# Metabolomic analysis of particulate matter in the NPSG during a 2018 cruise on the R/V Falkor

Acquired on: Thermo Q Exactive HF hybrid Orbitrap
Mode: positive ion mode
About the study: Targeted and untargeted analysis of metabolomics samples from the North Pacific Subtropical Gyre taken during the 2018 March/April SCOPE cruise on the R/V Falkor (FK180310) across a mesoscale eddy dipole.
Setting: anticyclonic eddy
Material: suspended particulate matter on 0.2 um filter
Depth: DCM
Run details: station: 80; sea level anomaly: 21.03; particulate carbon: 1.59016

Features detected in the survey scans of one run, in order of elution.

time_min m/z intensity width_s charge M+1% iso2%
1.28 316.248 5.4e4 4 - - -
1.30 406.244 2.3e5 244 - - -
1.30 243.207 7.3e4 9 - - -
1.30 256.155 6.6e4 28 - - -
1.30 214.107 6.6e4 26 - - -
1.30 329.196 5.8e4 10 - - -
1.30 432.296 5.6e4 9 - - -
1.30 267.122 5.4e4 13 - - -
1.30 228.131 5.2e4 20 - - -
1.30 198.113 5.0e4 12 - - -
1.30 290.269 4.8e4 7 - - -
1.30 406.207 4.6e4 8 - - -
1.31 319.195 9.1e4 324 - - -
1.31 194.085 7.3e4 95 - - -
1.31 357.967 7.0e4 59 - - -
1.31 243.159 6.7e4 16 - - -
1.31 320.243 5.7e4 17 - - -
1.33 288.217 9.6e4 195 - - -
1.33 452.286 8.0e4 52 - - -
1.33 137.107 6.2e4 13 - - -
1.33 237.159 6.1e4 10 - - -
1.33 96.089 6.0e4 10 - - -
1.34 216.159 6.1e4 12 - - -
1.37 260.222 5.0e4 8 - - -
1.39 316.212 2.2e5 352 - - -
1.39 454.265 8.8e4 110 - - -
1.39 480.281 7.2e4 30 - - -
1.39 289.165 6.7e4 15 - - -
1.39 147.984 6.5e4 53 - - -
1.39 432.296 6.1e4 16 - - -
1.39 259.118 5.9e4 9 - - -
1.39 452.249 5.8e4 14 - - -
1.40 305.179 5.5e4 5 - - -
1.42 436.291 5.8e4 19 - - -
1.42 113.071 5.7e4 7 - - -
1.42 83.050 5.2e4 6 - - -
1.42 147.080 5.0e4 13 - - -
1.43 290.269 5.9e4 4 - - -
1.45 159.117 6.9e4 93 - - -
1.45 140.021 6.2e4 14 - - -
1.45 62.982 5.4e4 14 - - -
1.49 476.286 8.3e4 327 - - -
1.49 105.045 7.7e4 15 - - -
1.49 60.064 7.2e4 11 - - -
1.49 122.071 6.7e4 19 - - -
1.49 165.062 6.6e4 7 - - -
1.49 482.296 6.4e4 14 - - -
1.49 297.132 5.8e4 6 - - -
1.49 141.139 4.9e4 10 - - -
1.51 372.238 6.8e4 42 - - -
1.54 420.223 6.2e4 7 - - -
1.54 294.952 5.9e4 9 - - -
1.54 235.132 5.3e4 9 - - -
1.55 374.254 1.3e5 141 - - -
1.55 330.264 9.4e4 86 - - -
1.55 415.212 9.2e4 7 - - -
1.55 391.284 6.8e4 18 - - -
1.55 291.200 5.1e4 7 - - -
1.57 432.239 1.2e5 8 - - -
1.57 378.309 9.8e4 8 - - -
1.57 344.243 6.8e4 8 - - -
1.57 341.158 6.6e4 19 - - -
1.58 406.340 9.0e4 8 - - -
1.58 302.233 7.9e4 78 - - -
1.58 460.270 7.8e4 5 - - -
1.58 377.237 7.4e4 11 - - -
1.58 151.148 6.9e4 45 - - -
1.58 325.237 6.8e4 8 - - -
1.61 143.070 5.9e4 7 - - -
1.63 255.159 2.3e5 68 - - -
1.63 272.186 1.4e5 121 - - -
1.63 163.075 1.1e5 44 - - -
1.63 300.217 1.1e5 27 - - -
1.63 192.138 9.4e4 26 - - -
1.63 271.190 6.8e4 25 - - -
1.63 184.097 5.9e4 11 - - -
1.64 98.985 1.7e5 5 - - -
1.64 217.107 1.6e5 49 - - -
1.64 211.109 9.0e4 5 - - -
1.64 221.154 6.3e4 17 - - -
1.66 239.164 1.0e5 107 - - -
1.66 405.334 7.1e4 10 - - -
1.66 421.263 7.1e4 18 - - -
1.66 480.281 6.7e4 8 - - -
1.66 393.298 6.2e4 6 - - -
1.68 139.087 1.6e5 7 - - -
1.68 152.082 1.4e5 49 - - -
1.68 96.045 8.1e4 7 - - -
1.69 360.275 8.9e4 16 - - -
1.69 214.180 8.1e4 11 - - -
1.69 205.122 6.2e4 13 - - -
1.69 347.226 6.1e4 19 - - -
1.71 272.170 1.1e5 7 - - -
1.71 149.060 1.0e5 31 - - -
1.71 200.165 7.6e4 20 - - -
1.72 421.328 6.5e4 9 - - -
1.74 520.333 9.8e4 4 - - -
1.74 222.149 8.3e4 278 - - -
1.74 243.159 7.5e4 28 - - -
1.74 394.208 6.0e4 13 - - -
1.74 344.243 5.6e4 7 - - -
1.75 476.307 2.0e5 6 - - -
1.75 462.271 1.3e5 19 - - -
1.75 506.298 1.0e5 10 - - -
1.75 207.138 8.6e4 128 - - -
1.75 216.196 7.4e4 4 - - -
1.75 270.170 7.3e4 5 - - -
1.75 140.021 5.6e4 13 - - -
1.77 450.307 8.3e4 18 - - -
1.77 191.107 7.9e4 149 - - -
1.77 328.212 7.2e4 15 - - -
1.77 290.269 6.8e4 9 - - -
1.77 357.191 6.7e4 108 - - -
1.77 316.248 6.2e4 20 - - -
1.77 228.131 6.1e4 11 - - -
1.77 237.112 6.1e4 26 - - -
1.77 235.133 5.7e4 9 - - -
1.78 418.244 1.8e5 119 - - -
1.78 217.191 1.1e5 17 - - -
1.78 295.190 7.9e4 68 - - -
1.78 294.155 7.1e4 75 - - -
1.78 147.080 6.4e4 13 - - -
1.78 143.070 6.4e4 10 - - -
1.78 267.122 6.0e4 36 - - -
1.78 96.045 5.7e4 8 - - -
1.78 357.968 5.7e4 5 - - -
1.80 198.185 1.3e5 12 - - -
1.80 167.143 7.3e4 48 - - -
1.80 452.249 5.1e4 8 - - -
1.81 169.122 1.3e5 329 - - -
1.81 193.144 9.6e4 9 - - -
1.84 327.201 2.1e5 6 - - -
1.84 158.118 1.3e5 30 - - -
1.84 237.911 7.4e4 79 - - -
1.84 243.207 7.4e4 39 - - -
1.84 198.113 5.7e4 4 - - -
1.86 124.112 6.5e4 4 - - -
1.86 96.089 6.4e4 8 - - -
1.90 147.092 5.0e4 7 - - -
1.92 385.110 1.1e5 5 - - -
1.92 153.127 8.1e4 320 - - -
1.92 331.175 7.4e4 15 - - -
1.92 302.233 6.2e4 7 - - -
1.92 271.190 6.1e4 21 - - -
1.93 184.170 2.4e5 448 - - -
1.93 230.175 1.8e5 11 - - -
1.93 358.260 1.1e5 29 - - -
1.93 149.133 7.7e4 126 - - -
1.93 248.186 7.2e4 21 - - -
1.93 343.174 6.9e4 73 - - -
1.93 341.158 6.7e4 21 - - -
1.93 416.264 6.3e4 13 - - -
1.93 185.154 6.2e4 29 - - -
1.93 314.196 5.9e4 13 - - -
1.93 285.030 5.4e4 5 - - -
1.95 188.958 2.5e5 7 - - -
1.95 302.196 2.4e5 356 - - -
1.95 190.957 2.2e5 7 - - -
1.95 399.911 1.3e5 6 - - -
1.95 281.174 7.1e4 23 - - -
1.95 386.253 5.5e4 6 - - -
1.96 152.107 1.6e5 458 - - -
1.96 397.912 1.4e5 6 - - -
1.96 134.063 1.4e5 10 - - -
1.96 228.159 1.2e5 61 - - -
1.96 147.117 1.1e5 475 - - -
1.96 182.154 6.7e4 5 - - -
1.96 281.138 5.7e4 8 - - -
1.98 173.117 7.6e4 37 - - -
1.98 436.291 6.5e4 7 - - -
1.99 117.103 1.5e5 10 - - -
1.99 316.175 1.4e5 190 - - -
2.01 160.133 1.8e5 5 - - -
2.01 149.096 1.5e5 470 - - -
2.01 344.207 1.3e5 121 - - -
2.01 214.144 1.2e5 128 - - -
2.01 192.102 1.2e5 447 - - -
2.01 300.181 1.0e5 140 - - -
2.01 143.107 7.9e4 23 - - -
2.01 169.050 7.4e4 16 - - -
2.01 313.996 6.7e4 14 - - -
2.01 291.200 6.1e4 7 - - -
2.01 84.081 6.0e4 49 - - -
2.02 212.149 2.5e5 5 - - -
2.02 226.144 2.4e5 12 - - -
2.02 218.139 1.7e5 72 - - -
2.02 261.133 9.9e4 117 - - -
2.02 409.263 7.0e4 21 - - -
2.02 237.112 6.7e4 14 - - -
2.02 119.090 6.5e4 67 - - -
2.02 340.197 6.2e4 11 - - -
2.04 382.244 2.4e5 120 - - -
2.04 274.165 2.3e5 475 - - -
2.04 260.149 2.2e5 125 - - -
2.04 216.160 2.2e5 5 - - -
2.04 181.086 2.1e5 473 - - -
2.04 338.217 2.0e5 121 - - -
2.04 187.144 1.7e5 9 - - -
2.04 227.175 1.4e5 5 - - -
2.04 225.123 1.3e5 35 - - -
2.04 227.092 1.2e5 4 - - -
2.04 354.212 1.1e5 68 - - -
2.04 224.128 1.1e5 478 - - -
2.04 147.080 1.1e5 46 - - -
2.04 272.149 1.1e5 134 - - -
2.04 258.170 1.0e5 409 - - -
2.04 286.128 9.5e4 6 - - -
2.04 143.070 8.8e4 15 - - -
2.04 83.050 8.7e4 31 - - -
2.04 318.155 8.0e4 50 - - -
2.04 256.155 8.0e4 59 - - -
2.04 137.060 8.0e4 104 - - -
2.04 113.096 7.6e4 37 - - -
2.04 362.181 7.4e4 18 - - -
2.04 297.132 7.0e4 19 - - -
2.04 338.181 6.3e4 5 - - -
2.04 283.115 6.3e4 76 - - -
2.05 264.144 2.0e5 8 - - -
2.05 185.117 1.8e5 478 - - -
2.05 242.139 1.6e5 76 - - -
2.05 135.081 1.5e5 474 - - -
2.05 151.075 1.4e5 303 - - -
2.05 210.113 1.4e5 457 - - -
2.05 187.097 1.4e5 89 - - -
2.05 226.107 1.3e5 8 - - -
2.05 246.134 1.1e5 39 - - -
2.05 216.123 8.2e4 322 - - -
2.05 268.154 8.1e4 127 - - -
2.05 126.092 6.8e4 173 - - -
2.05 259.118 6.7e4 35 - - -
2.05 271.116 6.2e4 55 - - -
2.05 156.138 5.5e4 7 - - -
2.07 199.097 2.2e5 131 - - -
2.07 151.087 2.0e5 479 - - -
2.07 201.112 2.0e5 132 - - -
2.07 169.134 1.8e5 131 - - -
2.07 121.065 1.4e5 191 - - -
2.07 245.139 1.2e5 34 - - -
2.07 247.167 1.2e5 8 - - -
2.07 250.129 9.6e4 70 - - -
2.07 232.118 8.5e4 7 - - -
2.07 173.081 8.1e4 7 - - -
2.07 466.265 6.5e4 24 - - -
2.08 230.139 2.1e5 448 - - -
2.08 228.123 1.6e5 100 - - -
2.08 280.175 1.2e5 80 - - -
2.08 178.086 1.0e5 16 - - -
2.08 202.107 9.9e4 258 - - -
2.08 183.113 8.7e4 133 - - -
2.08 218.102 7.8e4 15 - - -
2.08 244.118 7.7e4 11 - - -
2.08 184.133 7.6e4 8 - - -
2.08 142.086 6.9e4 20 - - -
2.08 420.223 6.0e4 27 - - -
2.08 188.092 5.6e4 5 - - -
2.10 154.086 1.7e5 482 - - -
2.10 171.065 1.5e5 22 - - -
2.10 106.066 9.5e4 146 - - -
2.10 194.085 8.3e4 83 - - -
2.10 167.143 6.5e4 31 - - -
2.10 259.154 6.1e4 6 - - -
2.12 214.107 9.4e4 46 - - -
2.12 198.113 9.1e4 149 - - -
2.12 140.021 8.5e4 34 - - -
2.12 147.092 8.1e4 25 - - -
2.12 98.097 6.0e4 27 - - -
2.12 128.107 5.9e4 5 - - -
2.13 60.064 8.7e4 160 - - -
2.16 184.097 6.9e4 42 - - -
2.16 111.040 6.7e4 38 - - -
2.18 166.071 6.9e4 19 - - -
2.18 119.069 6.4e4 10 - - -
2.18 143.067 6.2e4 26 - - -
2.18 237.911 6.2e4 4 - - -
2.18 122.071 6.0e4 15 - - -
2.18 379.216 5.6e4 13 - - -
2.19 89.060 9.9e4 29 - - -
2.19 137.984 5.7e4 15 - - -
2.22 184.133 5.8e4 6 - - -
2.24 103.087 7.3e4 30 - - -
2.24 165.051 6.5e4 16 - - -
2.24 163.033 5.4e4 21 - - -
2.25 181.031 2.5e5 26 - - -
2.25 156.102 1.6e5 269 - - -
2.25 284.149 1.5e5 22 - - -
2.25 225.207 1.3e5 134 - - -
2.25 183.121 1.2e5 34 - - -
2.25 373.093 9.1e4 44 - - -
2.25 113.071 7.6e4 26 - - -
2.25 90.055 5.0e4 15 - - -
2.27 142.052 1.2e5 58 - - -
2.27 172.116 9.4e4 330 - - -
2.27 100.025 9.2e4 35 - - -
2.27 183.029 8.0e4 23 - - -
2.27 182.077 7.2e4 28 - - -
2.27 88.040 5.5e4 11 - - -
2.27 140.143 5.4e4 13 - - -
2.28 116.118 1.3e5 91 - - -
2.28 313.045 5.5e4 9 - - -
2.31 357.098 2.5e5 289 - - -
2.31 138.055 8.7e4 58 - - -
2.31 136.062 5.7e4 5 - - -
2.31 248.186 4.8e4 10 - - -
2.33 164.107 1.0e5 49 - - -
2.33 409.262 5.5e4 11 - - -
2.33 354.051 5.1e4 5 - - -
2.37 135.097 1.0e5 21 - - -
2.37 165.062 5.9e4 9 - - -
2.37 298.097 5.7e4 9 - - -
2.39 167.118 5.0e4 4 - - -
2.40 192.096 6.7e4 8 - - -
2.40 221.154 5.5e4 10 - - -
2.43 151.092 1.0e5 23 - - -
2.43 314.184 1.0e5 27 - - -
2.43 420.223 6.3e4 24 - - -
2.43 140.071 5.0e4 6 - - -
2.43 140.079 4.9e4 7 - - -
2.45 281.138 5.4e4 13 - - -
2.45 235.132 5.2e4 7 - - -
2.45 259.118 4.9e4 5 - - -
2.46 416.264 5.8e4 10 - - -
2.50 119.069 5.6e4 6 - - -
2.50 411.989 5.4e4 14 - - -
2.51 383.400 6.8e4 9 - - -
2.51 243.159 6.8e4 46 - - -
2.51 278.211 5.4e4 11 - - -
2.54 128.954 9.6e4 152 - - -
2.54 207.102 7.7e4 149 - - -
2.54 112.051 7.2e4 47 - - -
2.54 256.154 6.0e4 12 - - -
2.54 128.107 5.2e4 10 - - -
2.56 197.122 8.1e4 26 - - -
2.56 185.154 6.7e4 57 - - -
2.56 492.280 6.1e4 6 - - -
2.56 325.164 5.8e4 8 - - -
2.57 167.093 7.6e4 24 - - -
2.57 454.265 7.0e4 36 - - -
2.57 330.264 5.1e4 5 - - -
2.59 97.040 1.8e5 26 - - -
2.59 311.148 5.8e4 15 - - -
2.60 289.165 6.8e4 36 - - -
2.62 357.967 5.6e4 5 - - -
2.63 171.149 2.1e5 536 - - -
2.63 234.077 9.6e4 98 - - -
2.65 168.096 2.2e5 22 - - -
2.65 96.045 7.1e4 65 - - -
2.66 452.249 6.3e4 6 - - -
2.66 112.062 6.3e4 16 - - -
2.66 248.186 6.2e4 12 - - -
2.66 318.155 5.7e4 5 - - -
2.68 233.186 1.0e5 39 - - -
2.68 131.075 8.1e4 18 - - -
2.68 243.207 5.9e4 31 - - -
2.68 214.107 5.4e4 10 - - -
2.69 253.108 9.6e4 19 - - -
2.69 452.286 5.3e4 11 - - -
2.71 294.952 6.3e4 45 - - -
2.71 90.056 5.7e4 9 - - -
2.72 237.112 6.4e4 38 - - -
2.77 101.079 7.3e4 61 - - -
2.77 147.080 5.4e4 7 - - -
2.78 167.118 6.0e4 32 - - -
2.81 143.154 7.7e4 103 - - -
2.81 297.132 6.0e4 37 - - -
2.81 94.547 5.5e4 7 - - -
2.83 142.123 1.7e5 52 - - -
2.83 191.107 8.5e4 158 - - -
2.83 462.306 7.1e4 18 - - -
2.83 138.055 6.0e4 8 - - -
2.83 192.138 5.5e4 10 - - -
2.83 98.097 5.4e4 13 - - -
2.84 171.121 6.1e4 7 - - -
2.87 83.050 6.3e4 37 - - -
2.89 259.118 6.4e4 26 - - -
2.89 340.197 5.0e4 5 - - -
2.91 136.062 1.7e5 19 - - -
2.91 124.112 1.3e5 46 - - -
2.91 165.062 6.7e4 9 - - -
2.91 119.069 5.8e4 24 - - -
2.92 281.138 6.8e4 15 - - -
2.92 122.071 6.5e4 16 - - -
2.92 452.249 6.5e4 20 - - -
2.94 140.143 5.3e4 9 - - -
2.95 149.014 7.7e4 61 - - -
2.95 418.280 7.6e4 29 - - -
2.95 311.147 6.3e4 14 - - -
2.95 214.107 5.6e4 8 - - -
2.95 338.181 5.5e4 15 - - -
2.95 345.190 5.4e4 7 - - -
2.97 426.270 6.7e4 49 - - -
2.97 411.989 6.5e4 22 - - -
2.97 452.286 6.5e4 13 - - -
2.97 420.223 5.6e4 12 - - -
2.97 149.117 5.5e4 11 - - -
2.98 237.911 1.4e5 19 - - -
2.98 466.265 7.5e4 87 - - -
2.98 152.082 7.4e4 93 - - -
2.98 299.185 7.3e4 134 - - -
2.98 354.940 7.0e4 6 - - -
2.98 325.164 6.0e4 21 - - -
